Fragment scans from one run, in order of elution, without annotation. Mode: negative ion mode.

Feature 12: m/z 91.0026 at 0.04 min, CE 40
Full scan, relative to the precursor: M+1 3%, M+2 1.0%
(59.9033, 86),(75.8359, 100),(89.3770, 96)

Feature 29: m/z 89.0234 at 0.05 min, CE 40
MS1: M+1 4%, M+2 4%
(71.0131, 3),(80.0695, 1),(87.0081, 2),(89.0233, 100)

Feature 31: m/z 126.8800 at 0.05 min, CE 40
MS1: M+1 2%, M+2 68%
(66.0343, 6),(123.1448, 6),(126.8797, 100)

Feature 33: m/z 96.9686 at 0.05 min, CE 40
(78.9579, 100),(79.9561, 18)

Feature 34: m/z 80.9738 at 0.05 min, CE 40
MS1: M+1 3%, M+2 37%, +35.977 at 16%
(80.9159, 100)

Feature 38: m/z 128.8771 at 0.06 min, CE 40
(102.9878, 35),(128.8736, 100)

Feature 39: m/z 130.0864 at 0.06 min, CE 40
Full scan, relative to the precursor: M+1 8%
(78.3911, 9),(80.1244, 9),(80.1379, 11),(93.8084, 9),(102.9871, 42),(130.0866, 100)

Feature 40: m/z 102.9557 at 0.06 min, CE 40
(68.8892, 55),(87.9244, 100)

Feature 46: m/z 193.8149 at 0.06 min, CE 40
(158.8458, 10),(160.8413, 100),(193.8150, 4)

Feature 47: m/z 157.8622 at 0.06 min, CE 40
(61.9870, 2),(70.9978, 10),(86.9928, 18),(100.9326, 9),(102.9876, 31),(114.9875, 18),(115.9195, 11),(122.8931, 4),(125.8720, 15),(127.8696, 6),(130.9827, 100),(131.9838, 6),(141.8668, 6),(157.8620, 18)

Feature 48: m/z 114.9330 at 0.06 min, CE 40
(97.9304, 6),(99.9247, 100),(114.9330, 33)

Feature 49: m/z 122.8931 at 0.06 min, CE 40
(68.9138, 7),(80.0552, 8),(87.9241, 12),(122.8930, 100)

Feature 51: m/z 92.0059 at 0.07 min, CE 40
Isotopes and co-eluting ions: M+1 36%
(51.9685, 100)

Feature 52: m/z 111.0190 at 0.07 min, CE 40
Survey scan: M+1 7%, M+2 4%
(80.0521, 15),(80.0636, 19),(111.0193, 100)

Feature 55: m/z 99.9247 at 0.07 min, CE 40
(59.3004, 3),(99.9247, 100)

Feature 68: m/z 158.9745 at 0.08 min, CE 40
(70.9978, 5),(86.9926, 16),(100.9326, 12),(102.9876, 37),(103.9882, 5),(104.9852, 4),(114.9876, 11),(115.9196, 19),(115.9885, 2),(127.8689, 7),(130.9826, 100),(131.9838, 13),(132.9805, 10),(141.8669, 3),(158.9780, 5)

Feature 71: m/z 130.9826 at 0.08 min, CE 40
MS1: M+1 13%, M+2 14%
(100.9326, 10),(102.9873, 30),(115.9197, 100)

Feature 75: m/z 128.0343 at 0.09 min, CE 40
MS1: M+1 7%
(60.3556, 14),(128.0347, 100)

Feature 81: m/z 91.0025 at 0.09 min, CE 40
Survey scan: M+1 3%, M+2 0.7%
(87.1683, 100)

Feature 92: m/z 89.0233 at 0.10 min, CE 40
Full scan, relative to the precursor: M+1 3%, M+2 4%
(68.4961, 1),(71.0128, 2),(87.0085, 1),(89.0233, 100)

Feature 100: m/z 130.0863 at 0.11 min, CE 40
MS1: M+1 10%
(102.9873, 46),(130.0863, 100)

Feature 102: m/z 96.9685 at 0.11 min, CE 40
(78.9579, 100),(79.9562, 34)

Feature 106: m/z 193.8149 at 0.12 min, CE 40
(158.8457, 10),(160.8412, 100),(193.8150, 4)

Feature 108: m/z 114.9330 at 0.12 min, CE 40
(97.9304, 7),(99.9247, 100),(114.9331, 32)

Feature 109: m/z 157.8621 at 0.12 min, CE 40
(70.9978, 11),(86.9927, 18),(100.9325, 14),(102.9876, 34),(114.9876, 19),(115.9194, 12),(122.8929, 2),(125.8722, 11),(127.8696, 4),(130.9826, 100),(131.9834, 6),(141.8668, 3),(157.8622, 18)

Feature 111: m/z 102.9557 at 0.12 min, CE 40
(51.3578, 68),(70.3272, 76),(80.1279, 100),(86.9946, 70)

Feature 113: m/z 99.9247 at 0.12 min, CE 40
(99.9246, 100)

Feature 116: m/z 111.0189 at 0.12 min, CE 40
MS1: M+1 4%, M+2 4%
(51.3933, 16),(60.3317, 18),(74.1154, 18),(97.0725, 16),(111.0190, 100)

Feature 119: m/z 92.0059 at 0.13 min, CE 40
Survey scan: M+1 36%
(91.9196, 100)

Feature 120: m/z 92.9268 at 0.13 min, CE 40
(70.7517, 14),(92.9277, 100)

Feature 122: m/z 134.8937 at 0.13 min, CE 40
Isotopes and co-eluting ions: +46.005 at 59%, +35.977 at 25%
(92.0240, 5),(92.9189, 5),(99.9245, 7),(134.8937, 100)

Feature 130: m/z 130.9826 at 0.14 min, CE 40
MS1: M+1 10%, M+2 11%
(100.9318, 17),(102.9879, 37),(115.9196, 100)

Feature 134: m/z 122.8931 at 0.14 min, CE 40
(60.3133, 8),(65.8403, 8),(121.3368, 8),(122.8930, 100)

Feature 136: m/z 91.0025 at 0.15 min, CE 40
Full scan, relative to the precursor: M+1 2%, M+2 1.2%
(66.4605, 100)

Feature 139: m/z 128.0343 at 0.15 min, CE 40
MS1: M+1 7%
(51.0674, 19),(93.4999, 19),(128.0345, 100)

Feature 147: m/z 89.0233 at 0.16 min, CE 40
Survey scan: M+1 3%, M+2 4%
(71.0127, 2),(87.0079, 2),(89.0233, 100)

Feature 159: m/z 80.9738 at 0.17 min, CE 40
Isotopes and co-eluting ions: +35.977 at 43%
(76.7714, 100)

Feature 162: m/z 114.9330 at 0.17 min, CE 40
(97.9302, 6),(99.9247, 100),(114.9332, 31)

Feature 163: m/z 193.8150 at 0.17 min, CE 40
(158.8457, 10),(160.8412, 100),(160.8667, 3),(193.8151, 5)

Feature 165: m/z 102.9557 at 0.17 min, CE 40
(71.9503, 71),(74.3225, 71),(74.9929, 100),(95.7427, 85)

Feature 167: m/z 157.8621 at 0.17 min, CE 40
(70.9979, 11),(86.9927, 18),(100.9328, 7),(102.9877, 29),(114.9877, 17),(115.9196, 7),(122.8931, 3),(125.8725, 9),(127.8694, 4),(130.9827, 100),(131.9838, 7),(141.8673, 2),(157.8624, 13)

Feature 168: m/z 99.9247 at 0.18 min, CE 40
(82.2465, 4),(99.9248, 100)

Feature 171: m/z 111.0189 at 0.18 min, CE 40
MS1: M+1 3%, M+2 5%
(74.5492, 17),(106.8483, 16),(111.0191, 100)

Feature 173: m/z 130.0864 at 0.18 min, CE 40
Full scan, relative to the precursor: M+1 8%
(102.9876, 46),(130.0862, 100)

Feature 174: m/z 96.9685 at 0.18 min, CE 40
(78.9579, 100),(79.9563, 32)

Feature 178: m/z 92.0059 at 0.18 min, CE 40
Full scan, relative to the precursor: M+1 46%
(57.8087, 100),(74.9528, 99),(83.2485, 94)

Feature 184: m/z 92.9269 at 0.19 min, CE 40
(58.8064, 14),(75.5401, 16),(92.9271, 100)

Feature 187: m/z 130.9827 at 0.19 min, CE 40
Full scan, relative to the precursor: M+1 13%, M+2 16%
(85.0646, 25),(100.9328, 18),(102.9874, 71),(115.9201, 100)

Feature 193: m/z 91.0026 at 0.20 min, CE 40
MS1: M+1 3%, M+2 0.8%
(90.9324, 100),(91.0290, 26)

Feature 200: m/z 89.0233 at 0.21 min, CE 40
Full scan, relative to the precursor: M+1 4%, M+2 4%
(50.6006, 1),(71.0127, 3),(87.0079, 2),(89.0233, 100)

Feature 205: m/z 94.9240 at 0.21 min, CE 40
(69.3018, 5),(78.9578, 100),(79.9562, 30),(94.9238, 17)

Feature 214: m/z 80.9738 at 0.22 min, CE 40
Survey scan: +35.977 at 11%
(80.1307, 8),(80.1425, 10),(80.9157, 100)

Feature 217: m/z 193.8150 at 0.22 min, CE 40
(158.8457, 10),(160.8412, 100),(193.8150, 4)

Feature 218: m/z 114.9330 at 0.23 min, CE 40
(97.9300, 7),(99.9247, 100),(114.9333, 31)

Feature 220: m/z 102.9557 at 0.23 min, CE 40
(74.9930, 100)

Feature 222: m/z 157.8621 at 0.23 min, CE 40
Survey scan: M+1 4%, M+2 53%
(61.9869, 3),(70.9978, 11),(86.9927, 18),(100.9322, 5),(102.9877, 30),(103.9881, 2),(114.9875, 19),(115.9197, 5),(122.8929, 3),(125.8724, 11),(127.8690, 4),(130.9827, 100),(131.9841, 7),(141.8670, 2),(157.8620, 15)

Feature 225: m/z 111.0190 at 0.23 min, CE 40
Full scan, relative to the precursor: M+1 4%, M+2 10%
(98.9017, 14),(111.0188, 100)

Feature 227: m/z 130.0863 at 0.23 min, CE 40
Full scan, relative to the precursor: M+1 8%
(54.3395, 9),(61.1044, 9),(82.1632, 9),(102.9881, 40),(130.0864, 100)

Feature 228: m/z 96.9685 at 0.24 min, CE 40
(78.9580, 100),(79.9562, 38)

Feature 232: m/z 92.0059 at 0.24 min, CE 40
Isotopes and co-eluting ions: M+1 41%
(62.9184, 100),(64.5931, 95),(69.7242, 80),(69.9346, 85),(80.7600, 91)

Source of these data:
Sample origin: Homo sapiens
MS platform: Thermo Orbitrap Exploris 120
Run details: method: negative ion mode, C18; material: whole blood; chromatography: Reversed phase; ACQUITY UPLC BEH C18 (100 x 2.1mm,1.7um)
Data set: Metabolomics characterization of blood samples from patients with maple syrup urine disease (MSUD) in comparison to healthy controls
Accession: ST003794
